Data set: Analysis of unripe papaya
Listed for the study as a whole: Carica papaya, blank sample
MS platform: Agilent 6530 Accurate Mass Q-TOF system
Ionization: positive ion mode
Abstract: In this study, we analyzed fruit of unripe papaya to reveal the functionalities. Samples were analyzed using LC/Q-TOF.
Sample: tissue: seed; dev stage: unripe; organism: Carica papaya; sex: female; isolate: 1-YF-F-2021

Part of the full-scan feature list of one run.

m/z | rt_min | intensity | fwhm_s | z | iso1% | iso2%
218.098 | 14.05 | 1.5e3 | 2 | - | - | -
151.948 | 14.06 | 1.6e3 | 8 | - | - | -
130.964 | 14.11 | 1.2e3 | 3 | - | - | -
182.973 | 14.20 | 1.2e3 | 5 | - | - | -
140.953 | 14.20 | 1.6e3 | 18 | - | - | -
59.049 | 14.21 | 3.0e3 | 47 | - | - | -
152.036 | 14.22 | 1.2e3 | 17 | - | - | -
117.090 | 14.24 | 1.4e3 | 15 | - | - | -
297.058 | 14.24 | 1.3e3 | 8 | - | - | -
372.219 | 14.25 | 1.3e3 | 4 | - | - | -
135.100 | 14.26 | 1.9e3 | 40 | - | - | -
182.969 | 14.26 | 1.5e3 | 2 | - | - | -
140.955 | 14.29 | 1.2e3 | 5 | - | - | -
117.090 | 14.29 | 1.6e3 | 11 | - | - | -
149.043 | 14.31 | 1.3e3 | 3 | - | - | -
182.973 | 14.31 | 1.3e3 | 5 | - | - | -
128.951 | 14.32 | 1.2e3 | 8 | - | - | -
256.188 | 14.33 | 1.4e3 | 6 | - | - | -
130.964 | 14.33 | 1.3e3 | 22 | - | - | -
393.220 | 14.37 | 1.2e3 | 12 | - | - | -
182.975 | 14.38 | 1.3e3 | 1 | - | - | -
420.245 | 14.39 | 1.9e3 | 10 | 1 | 25 | -
182.972 | 14.40 | 1.4e3 | 2 | - | - | -
140.951 | 14.40 | 1.2e3 | 3 | - | - | -
182.975 | 14.44 | 1.2e3 | 5 | - | - | -
155.152 | 14.53 | 1.5e3 | 10 | - | - | -
152.034 | 14.55 | 1.2e3 | 7 | - | - | -
151.948 | 14.59 | 1.5e3 | 27 | - | - | -
300.198 | 14.63 | 1.9e3 | 5 | - | - | -
152.035 | 14.63 | 1.6e3 | 3 | - | - | -
272.181 | 14.70 | 1.2e3 | 3 | - | - | -
182.971 | 14.71 | 1.2e3 | 2 | - | - | -
158.001 | 14.73 | 1.8e3 | 46 | - | - | -
223.991 | 14.75 | 1.5e3 | 1 | - | - | -
176.050 | 14.75 | 1.5e3 | 4 | - | - | -
367.076 | 14.75 | 1.3e3 | 6 | - | - | -
351.100 | 14.75 | 2.1e3 | 5 | - | - | -
140.953 | 14.76 | 1.6e3 | 19 | - | - | -
347.152 | 14.76 | 1.5e3 | 4 | - | - | -
221.126 | 14.78 | 2.2e3 | 4 | - | - | -
112.006 | 14.79 | 2.1e3 | 24 | - | - | -
130.964 | 14.82 | 1.3e3 | 20 | - | - | -
385.229 | 14.83 | 1.2e3 | 6 | - | - | -
412.277 | 14.86 | 1.5e3 | 5 | 1 | 26 | -
316.209 | 14.87 | 1.3e3 | 5 | - | - | -
223.987 | 14.88 | 1.5e3 | 19 | - | - | -
68.983 | 14.91 | 1.2e3 | 4 | - | - | -
135.100 | 14.94 | 1.6e3 | 32 | - | - | -
152.035 | 14.94 | 1.6e3 | 21 | - | - | -
151.948 | 14.95 | 1.6e3 | 10 | - | - | -
182.975 | 14.95 | 1.3e3 | 2 | - | - | -
128.950 | 14.95 | 1.2e3 | 13 | - | - | -
295.134 | 14.96 | 1.4e3 | 3 | - | - | -
312.162 | 14.99 | 2.8e3 | 6 | - | - | -
159.056 | 15.00 | 1.2e3 | 2 | - | - | -
130.964 | 15.02 | 1.3e3 | 20 | - | - | -
149.044 | 15.03 | 1.3e3 | 16 | - | - | -
300.198 | 15.04 | 1.2e3 | 6 | - | - | -
223.986 | 15.09 | 1.7e3 | 12 | - | - | -
300.197 | 15.15 | 1.5e3 | 10 | - | - | -
295.161 | 15.16 | 1.2e3 | 4 | - | - | -
140.952 | 15.17 | 1.5e3 | 11 | - | - | -
112.006 | 15.18 | 2.0e3 | 45 | - | - | -
265.153 | 15.20 | 1.2e3 | 3 | - | - | -
128.024 | 15.22 | 1.4e3 | 50 | - | - | -
182.969 | 15.22 | 1.2e3 | 4 | - | - | -
140.952 | 15.27 | 1.5e3 | 13 | - | - | -
143.000 | 15.27 | 2.4e3 | 108 | - | - | -
158.000 | 15.30 | 1.8e3 | 19 | - | - | -
254.173 | 15.32 | 2.5e3 | 4 | - | - | -
130.963 | 15.35 | 1.6e3 | 5 | - | - | -
223.987 | 15.37 | 1.5e3 | 9 | - | - | -
366.126 | 15.45 | 2.3e3 | 5 | - | - | -
245.183 | 15.47 | 1.3e3 | 4 | - | - | -
255.934 | 15.47 | 1.2e3 | 2 | - | - | -
413.116 | 15.47 | 1.9e3 | 4 | - | - | -
140.953 | 15.47 | 1.2e3 | 6 | - | - | -
376.156 | 15.47 | 2.2e3 | 4 | - | - | -
182.972 | 15.47 | 1.2e3 | 7 | - | - | -
223.985 | 15.51 | 1.3e3 | 3 | - | - | -
158.001 | 15.54 | 1.5e3 | 14 | - | - | -
143.002 | 15.56 | 1.9e3 | 2 | - | - | -
336.104 | 15.58 | 1.5e3 | 4 | - | - | -
152.069 | 15.58 | 2.6e3 | 5 | - | - | -
314.123 | 15.59 | 1.2e3 | 5 | - | - | -
223.988 | 15.61 | 1.4e3 | 10 | - | - | -
404.156 | 15.65 | 1.5e3 | 4 | - | - | -
114.091 | 15.65 | 2.0e3 | 34 | - | - | -
508.133 | 15.67 | 1.6e3 | 4 | - | - | -
392.076 | 15.68 | 1.5e3 | 2 | - | - | -
151.949 | 15.69 | 1.5e3 | 39 | - | - | -
223.991 | 15.69 | 1.3e3 | 4 | - | - | -
140.953 | 15.69 | 1.3e3 | 12 | - | - | -
122.963 | 15.70 | 2.2e3 | 143 | - | - | -
371.142 | 15.73 | 3.5e3 | 6 | 1 | 26 | -
149.043 | 15.73 | 1.9e3 | 38 | - | - | -
344.223 | 15.74 | 1.3e3 | 3 | - | - | -
192.064 | 15.75 | 3.2e3 | 8 | - | - | -
283.072 | 15.75 | 2.9e3 | 4 | - | - | -
392.070 | 15.76 | 2.2e3 | 6 | - | - | -
149.045 | 15.80 | 2.2e3 | 9 | - | - | -
158.963 | 15.80 | 3.7e3 | 13 | - | - | -
295.163 | 15.81 | 1.4e3 | 5 | - | - | -
238.176 | 15.81 | 1.7e3 | 4 | - | - | -
411.122 | 15.82 | 2.9e3 | 4 | - | - | -
206.059 | 15.82 | 2.2e3 | 4 | 2 | 35 | -
209.080 | 15.83 | 1.6e3 | 4 | - | - | -
427.096 | 15.83 | 2.0e3 | 4 | 1 | 35 | -
167.068 | 15.83 | 2.2e3 | 4 | - | - | -
228.093 | 15.83 | 1.3e3 | 3 | - | - | -
214.049 | 15.85 | 1.2e3 | 4 | - | - | -
208.132 | 15.86 | 1.7e3 | 5 | - | - | -
288.144 | 15.88 | 2.5e3 | 5 | 1 | 20 | -
293.098 | 15.88 | 1.5e3 | 3 | - | - | -
223.987 | 15.88 | 1.6e3 | 14 | - | - | -
137.058 | 15.88 | 1.3e3 | 5 | - | - | -
309.070 | 15.88 | 1.2e3 | 5 | - | - | -
293.094 | 15.91 | 1.3e3 | 2 | - | - | -
258.192 | 15.93 | 1.7e3 | 2 | - | - | -
316.209 | 15.93 | 2.6e3 | 5 | - | - | -
407.234 | 15.93 | 1.2e3 | 8 | - | - | -
258.196 | 15.94 | 1.6e3 | 2 | - | - | -
152.034 | 15.95 | 1.2e3 | 7 | - | - | -
238.178 | 15.95 | 1.2e3 | 8 | - | - | -
246.176 | 15.96 | 2.2e3 | 6 | - | - | -
265.152 | 15.96 | 1.7e3 | 4 | - | - | -
579.145 | 15.97 | 1.6e3 | 4 | - | - | -
258.193 | 15.97 | 1.5e3 | 3 | - | - | -
188.090 | 15.97 | 1.2e3 | 3 | - | - | -
246.178 | 15.98 | 1.6e3 | 4 | - | - | -
491.344 | 15.98 | 1.4e3 | 6 | - | - | -
151.948 | 15.98 | 1.3e3 | 32 | - | - | -
182.967 | 15.98 | 1.2e3 | 3 | - | - | -
153.947 | 15.99 | 1.2e3 | 3 | - | - | -
182.976 | 16.01 | 1.5e3 | 3 | - | - | -
441.139 | 16.07 | 2.5e3 | 4 | 1 | 27 | -
158.963 | 16.08 | 3.7e3 | 18 | - | - | -
143.000 | 16.10 | 2.4e3 | 42 | - | - | -
182.974 | 16.11 | 1.3e3 | 2 | - | - | -
223.987 | 16.12 | 1.7e3 | 20 | - | - | -
491.343 | 16.13 | 1.7e3 | 5 | - | - | -
152.037 | 16.13 | 1.2e3 | 3 | - | - | -
246.179 | 16.13 | 2.5e3 | 6 | - | - | -
128.023 | 16.13 | 1.3e3 | 7 | - | - | -
245.184 | 16.14 | 3.0e3 | 4 | - | - | -
257.191 | 16.14 | 1.3e3 | 5 | - | - | -
111.008 | 16.15 | 1.4e3 | 3 | - | - | -
188.091 | 16.15 | 1.5e3 | 16 | - | - | -
130.964 | 16.15 | 1.2e3 | 41 | - | - | -
140.952 | 16.15 | 1.6e3 | 6 | - | - | -
372.200 | 16.17 | 1.8e3 | 5 | - | - | -
103.955 | 16.17 | 1.2e3 | 21 | - | - | -
246.176 | 16.17 | 1.8e3 | 2 | 2 | 31 | -
198.938 | 16.18 | 1.2e3 | 7 | - | - | -
336.206 | 16.20 | 1.8e3 | 7 | 2 | 53 | -
117.090 | 16.20 | 1.5e3 | 12 | - | - | -
188.091 | 16.21 | 1.5e3 | 6 | - | - | -
111.009 | 16.23 | 1.5e3 | 6 | - | - | -
219.111 | 16.24 | 2.0e3 | 3 | - | - | -
381.161 | 16.24 | 1.5e3 | 3 | - | - | -
392.188 | 16.24 | 1.4e3 | 4 | - | - | -
243.126 | 16.25 | 1.2e3 | 1 | - | - | -
152.035 | 16.25 | 1.9e3 | 3 | - | - | -
158.003 | 16.27 | 2.1e3 | 10 | - | - | -
267.077 | 16.27 | 3.1e3 | 5 | 1 | 26 | -
317.042 | 16.27 | 2.2e3 | 10 | - | - | -
378.567 | 16.28 | 1.4e3 | 1 | 2 | 52 | -
129.505 | 16.28 | 1.3e3 | 4 | - | - | -
143.028 | 16.28 | 1.5e3 | 5 | - | - | -
274.089 | 16.28 | 1.2e3 | 3 | - | - | -
216.049 | 16.29 | 3.3e3 | 8 | - | - | -
319.204 | 16.29 | 3.1e3 | 11 | 2 | 41 | -
232.027 | 16.29 | 1.5e3 | 7 | - | - | -
409.053 | 16.30 | 2.4e3 | 6 | - | - | -
159.023 | 16.30 | 1.8e3 | 6 | - | - | -
107.045 | 16.30 | 1.3e3 | 8 | - | - | -
289.027 | 16.30 | 3.6e3 | 5 | - | - | -
528.045 | 16.30 | 2.4e3 | 6 | - | - | -
138.512 | 16.30 | 1.5e3 | 8 | - | - | -
767.114 | 16.30 | 1.4e3 | 5 | - | - | -
318.078 | 16.30 | 2.4e3 | 9 | - | - | -
142.532 | 16.30 | 2.2e3 | 7 | - | - | -
531.050 | 16.30 | 1.5e3 | 3 | - | - | -
524.053 | 16.30 | 1.4e3 | 5 | 1 | 55 | -
122.059 | 16.30 | 1.4e3 | 6 | - | - | -
756.130 | 16.31 | 3.6e3 | 5 | 1 | 70 | 55
765.111 | 16.31 | 2.8e3 | 4 | - | - | -
788.081 | 16.31 | 2.3e3 | 5 | 1 | 60 | 37
336.985 | 16.31 | 2.1e3 | 7 | - | - | -
364.133 | 16.31 | 1.7e3 | 6 | - | - | -
375.572 | 16.31 | 1.6e3 | 5 | 2 | 51 | -
537.043 | 16.31 | 1.9e3 | 5 | - | - | -
505.589 | 16.31 | 1.3e3 | 5 | - | - | -
768.112 | 16.31 | 1.2e3 | 3 | 1 | 55 | -
766.111 | 16.32 | 3.3e3 | 4 | - | - | -
152.036 | 16.32 | 2.8e3 | 8 | - | - | -
278.027 | 16.32 | 1.8e3 | 4 | - | - | -
333.013 | 16.32 | 2.6e3 | 7 | - | - | -
262.055 | 16.32 | 2.0e3 | 3 | - | - | -
772.105 | 16.32 | 1.7e3 | 5 | - | - | -
